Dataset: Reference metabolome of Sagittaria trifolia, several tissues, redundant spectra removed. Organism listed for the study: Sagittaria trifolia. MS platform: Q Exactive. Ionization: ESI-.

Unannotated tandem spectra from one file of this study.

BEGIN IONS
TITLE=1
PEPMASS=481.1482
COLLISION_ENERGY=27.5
54.9603 30
56.0833 30
59.0137 82
61.9883 57
73.9654 31
96.9602 84
101.0244 33
125.8738 36
129.1016 37
137.1211 34
209.8756 36
445.1689 46
456.9662 36
481.1499 100
END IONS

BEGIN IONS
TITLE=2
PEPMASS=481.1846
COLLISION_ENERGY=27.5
59.0136 27
61.9882 26
71.0140 19
72.0785 20
72.9054 19
149.0458 31
375.7784 22
481.1815 100
END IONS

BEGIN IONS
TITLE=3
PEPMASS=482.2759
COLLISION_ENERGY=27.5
61.9883 100
255.2328 12
END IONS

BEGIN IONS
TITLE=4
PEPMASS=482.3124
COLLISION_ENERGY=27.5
61.9883 83
64.0127 5
78.9591 79
81.9478 5
152.9960 44
171.0062 16
224.0685 11
225.0733 7
245.0433 53
246.0462 14
253.2166 16
254.2207 41
255.2335 81
256.2358 85
257.2391 100
277.2180 9
320.6768 6
439.2439 6
482.3156 83
END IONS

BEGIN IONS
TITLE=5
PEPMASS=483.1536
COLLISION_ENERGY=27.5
78.9590 6
79.9575 2
96.9601 100
96.9693 14
483.1570 4
END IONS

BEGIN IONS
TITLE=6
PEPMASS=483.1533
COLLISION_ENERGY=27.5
78.9590 8
79.9574 2
96.9601 100
96.9693 16
138.0197 3
321.0289 2
END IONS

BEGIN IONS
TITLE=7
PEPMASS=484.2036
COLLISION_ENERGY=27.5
61.9883 100
134.0373 2
END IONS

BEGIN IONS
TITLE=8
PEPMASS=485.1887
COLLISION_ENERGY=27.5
61.9883 100
END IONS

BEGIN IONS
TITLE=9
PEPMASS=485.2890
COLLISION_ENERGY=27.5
59.0137 4
83.0503 5
96.9602 8
101.0609 46
301.2167 14
403.2852 100
404.2896 5
485.2877 78
END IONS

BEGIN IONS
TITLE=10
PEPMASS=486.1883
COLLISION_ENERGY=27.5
61.9883 100
END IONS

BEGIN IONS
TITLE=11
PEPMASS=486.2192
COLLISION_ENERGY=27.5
61.9883 100
END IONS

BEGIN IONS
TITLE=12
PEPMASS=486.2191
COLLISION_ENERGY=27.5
59.0138 3
61.9883 100
END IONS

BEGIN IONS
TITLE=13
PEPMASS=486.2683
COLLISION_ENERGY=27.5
88.0404 60
163.1128 3
187.1126 2
309.2244 2
337.2173 100
338.2204 7
486.2691 15
END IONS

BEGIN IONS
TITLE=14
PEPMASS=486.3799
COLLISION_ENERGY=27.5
60.4044 56
70.9359 100
80.6694 58
90.5092 50
101.7455 68
154.3343 54
END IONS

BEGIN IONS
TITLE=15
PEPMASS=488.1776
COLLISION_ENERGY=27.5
59.0138 2
61.9883 100
END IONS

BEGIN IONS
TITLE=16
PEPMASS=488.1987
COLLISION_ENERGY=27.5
59.0138 41
60.0172 4
61.9883 100
71.0138 3
73.0294 2
113.0242 2
147.0453 3
152.0841 2
153.0921 5
154.0957 3
367.1763 2
368.1792 9
428.2031 5
END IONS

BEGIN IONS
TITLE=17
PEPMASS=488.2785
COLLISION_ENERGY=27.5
78.9590 7
228.0639 3
277.2174 100
278.2206 4
488.2772 10
END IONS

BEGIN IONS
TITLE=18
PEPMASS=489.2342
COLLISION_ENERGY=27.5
59.0138 100
END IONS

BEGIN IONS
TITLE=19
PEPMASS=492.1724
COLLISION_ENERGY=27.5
61.9883 100
END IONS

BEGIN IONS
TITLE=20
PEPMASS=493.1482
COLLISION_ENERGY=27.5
99.8599 19
121.0665 20
131.0499 25
272.3015 20
367.7691 24
372.8605 23
469.8582 20
493.1424 100
END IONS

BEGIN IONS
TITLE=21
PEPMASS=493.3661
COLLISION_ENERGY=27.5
64.3636 54
70.9192 100
77.8008 60
96.2771 59
101.3335 54
248.6853 61
END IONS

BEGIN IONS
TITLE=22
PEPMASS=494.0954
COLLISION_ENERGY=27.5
59.0139 10
61.9882 100
117.0345 8
152.9955 10
283.0599 41
311.0561 81
316.8300 11
341.0652 21
431.0982 100
468.1160 10
END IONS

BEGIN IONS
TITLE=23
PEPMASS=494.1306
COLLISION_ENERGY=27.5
61.9883 100
END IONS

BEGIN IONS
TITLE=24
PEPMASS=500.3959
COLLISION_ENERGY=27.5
53.0644 88
57.1576 79
74.4600 81
74.5212 87
82.7844 81
88.6974 77
101.3394 96
115.2094 100
183.5018 86
386.2579 95
420.2241 93
END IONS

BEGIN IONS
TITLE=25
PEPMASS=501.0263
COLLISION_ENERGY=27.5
59.0138 88
134.9706 2
157.0354 3
174.9924 23
184.0101 2
201.0254 34
217.0029 100
276.9816 3
292.9613 3
343.0375 4
359.0145 73
360.0179 3
END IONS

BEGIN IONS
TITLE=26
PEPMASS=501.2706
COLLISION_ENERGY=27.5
59.0138 100
61.9881 3
116.9282 3
162.8391 2
END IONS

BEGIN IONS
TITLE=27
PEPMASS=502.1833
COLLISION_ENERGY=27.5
59.0138 2
61.9883 100
END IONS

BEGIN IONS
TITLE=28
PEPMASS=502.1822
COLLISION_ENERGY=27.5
59.0137 4
61.9883 100
71.0138 2
89.0244 3
165.0920 4
END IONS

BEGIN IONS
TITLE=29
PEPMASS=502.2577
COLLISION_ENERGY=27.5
78.9590 10
152.9958 13
224.0335 3
277.2172 100
278.2204 4
502.2570 26
END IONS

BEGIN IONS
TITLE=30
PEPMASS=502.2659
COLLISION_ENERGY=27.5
61.9883 100
78.9587 2
121.0294 2
277.2162 4
305.2491 3
420.5035 2
END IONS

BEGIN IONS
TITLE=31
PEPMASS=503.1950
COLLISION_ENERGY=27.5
61.9883 4
78.9591 8
110.9854 5
185.0218 4
277.2172 100
278.2201 4
335.1766 7
445.2361 32
503.1940 25
END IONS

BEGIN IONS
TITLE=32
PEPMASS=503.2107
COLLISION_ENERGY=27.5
84.9388 6
99.9259 78
100.9261 2
100.9337 8
101.0608 11
115.9208 13
116.9286 62
357.1528 2
401.1425 11
503.2107 100
END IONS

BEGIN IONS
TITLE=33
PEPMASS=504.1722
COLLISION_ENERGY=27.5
61.9883 100
END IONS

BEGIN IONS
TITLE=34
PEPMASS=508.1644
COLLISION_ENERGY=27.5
120.0125 100
END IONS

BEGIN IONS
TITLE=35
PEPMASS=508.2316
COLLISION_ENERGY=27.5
59.0138 3
61.9883 6
78.9591 15
140.0113 5
152.9959 5
171.1028 2
196.0372 4
214.0486 10
249.1860 8
267.1964 100
268.1983 5
275.1653 7
293.1762 35
311.1866 52
311.2200 3
312.1896 3
377.0230 3
508.2314 79
END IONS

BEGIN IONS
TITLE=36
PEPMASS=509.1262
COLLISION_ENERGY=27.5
61.9883 100
END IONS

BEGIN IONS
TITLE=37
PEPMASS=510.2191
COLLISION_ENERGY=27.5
61.9883 100
END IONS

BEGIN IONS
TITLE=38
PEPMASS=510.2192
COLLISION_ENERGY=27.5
61.9883 100
END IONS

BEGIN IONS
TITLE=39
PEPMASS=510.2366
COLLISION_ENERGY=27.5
69.1029 3
78.9591 18
140.0118 5
152.9955 2
196.0380 9
255.2329 100
256.2364 3
452.2780 49
453.2811 2
510.2362 26
END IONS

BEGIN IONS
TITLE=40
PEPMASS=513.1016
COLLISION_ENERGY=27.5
59.0138 4
61.9882 6
71.0138 2
80.9168 5
82.9541 15
117.0344 5
161.0245 2
163.0400 2
269.0460 2
281.0452 4
282.0526 3
283.0610 46
295.0605 3
311.0562 87
321.2065 3
323.0582 8
341.0665 21
351.2195 2
431.0981 100
432.1012 4
453.0658 7
476.2530 3
END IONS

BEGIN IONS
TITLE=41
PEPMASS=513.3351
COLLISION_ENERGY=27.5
54.3571 89
61.9882 93
63.4118 80
75.7073 86
82.9309 100
97.6283 98
100.1447 93
END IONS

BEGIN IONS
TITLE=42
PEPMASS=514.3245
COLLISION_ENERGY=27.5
61.9883 100
END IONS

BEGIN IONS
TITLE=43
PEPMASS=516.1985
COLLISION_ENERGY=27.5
59.0139 2
61.9883 100
73.0294 3
353.2337 3
354.2363 5
END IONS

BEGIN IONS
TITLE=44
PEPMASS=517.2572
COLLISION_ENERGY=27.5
58.9741 19
59.0136 69
61.9882 27
319.2264 100
352.9149 26
464.0407 23
END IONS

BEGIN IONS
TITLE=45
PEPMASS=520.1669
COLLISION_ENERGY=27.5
59.0139 3
122.0374 8
135.0816 2
152.0354 100
END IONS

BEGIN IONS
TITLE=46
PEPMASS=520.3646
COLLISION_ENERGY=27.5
78.9590 63
94.8684 51
152.9961 100
162.0688 81
202.0989 50
END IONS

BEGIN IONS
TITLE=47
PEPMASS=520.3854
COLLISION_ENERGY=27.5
61.9883 100
231.0035 2
500.3685 2
END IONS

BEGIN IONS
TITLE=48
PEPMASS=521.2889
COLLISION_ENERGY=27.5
51.9696 22
59.0138 85
61.9883 42
71.0138 64
89.0245 33
112.8429 23
113.0244 31
286.0222 32
521.2875 100
END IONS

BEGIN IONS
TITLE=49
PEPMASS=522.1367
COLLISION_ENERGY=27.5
61.9883 100
238.0641 3
239.0717 2
266.0822 14
267.0898 5
429.1428 17
END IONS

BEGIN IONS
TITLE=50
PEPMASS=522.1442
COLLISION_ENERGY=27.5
70.8992 2
120.0126 100
134.0372 2
192.0435 3
241.0547 2
END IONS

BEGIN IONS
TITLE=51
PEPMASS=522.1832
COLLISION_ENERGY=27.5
61.9883 100
END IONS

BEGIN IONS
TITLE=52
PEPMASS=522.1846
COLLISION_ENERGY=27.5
52.0586 2
78.9593 4
99.9259 37
100.9341 3
115.9207 5
118.8998 59
125.0973 17
135.9029 4
138.0762 3
187.0974 7
243.1229 3
261.1344 6
277.2159 8
278.2198 5
384.1391 8
420.1150 5
486.2066 6
522.1843 100
END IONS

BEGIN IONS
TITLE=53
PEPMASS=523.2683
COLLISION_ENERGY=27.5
61.9882 100
80.6816 48
113.1960 47
169.3324 50
377.8797 61
409.8721 50
END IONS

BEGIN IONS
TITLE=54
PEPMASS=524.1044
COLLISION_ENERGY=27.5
59.0137 13
61.9883 67
71.0137 3
89.0242 3
134.0373 4
245.1551 3
255.0298 3
297.0394 8
298.0483 54
299.0533 5
309.0381 3
311.0581 4
313.0688 3
326.0434 5
341.0668 53
345.1712 4
353.0675 4
363.1824 16
371.0779 21
405.1924 9
461.1090 100
462.1075 4
END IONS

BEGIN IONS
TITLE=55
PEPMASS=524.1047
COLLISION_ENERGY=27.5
61.9883 100
255.0312 2
461.1091 6
END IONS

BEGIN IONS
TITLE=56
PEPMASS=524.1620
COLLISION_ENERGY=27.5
61.9883 100
END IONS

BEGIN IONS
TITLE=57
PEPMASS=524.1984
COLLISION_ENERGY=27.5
59.0138 2
61.9883 100
END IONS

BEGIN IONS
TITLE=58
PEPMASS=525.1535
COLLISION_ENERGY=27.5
59.0138 72
78.9591 52
89.0245 40
112.9029 42
120.9965 100
122.9924 73
129.0744 42
153.1896 39
206.0515 37
274.1865 44
347.8351 43
END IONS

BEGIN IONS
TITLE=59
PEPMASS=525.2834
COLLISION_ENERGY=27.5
59.0136 87
124.8702 71
186.8468 67
253.2176 73
345.2996 73
525.2859 100
END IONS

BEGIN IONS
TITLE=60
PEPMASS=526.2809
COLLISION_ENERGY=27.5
61.9882 66
69.3290 100
123.7925 21
202.3162 18
220.5960 19
257.0313 19
END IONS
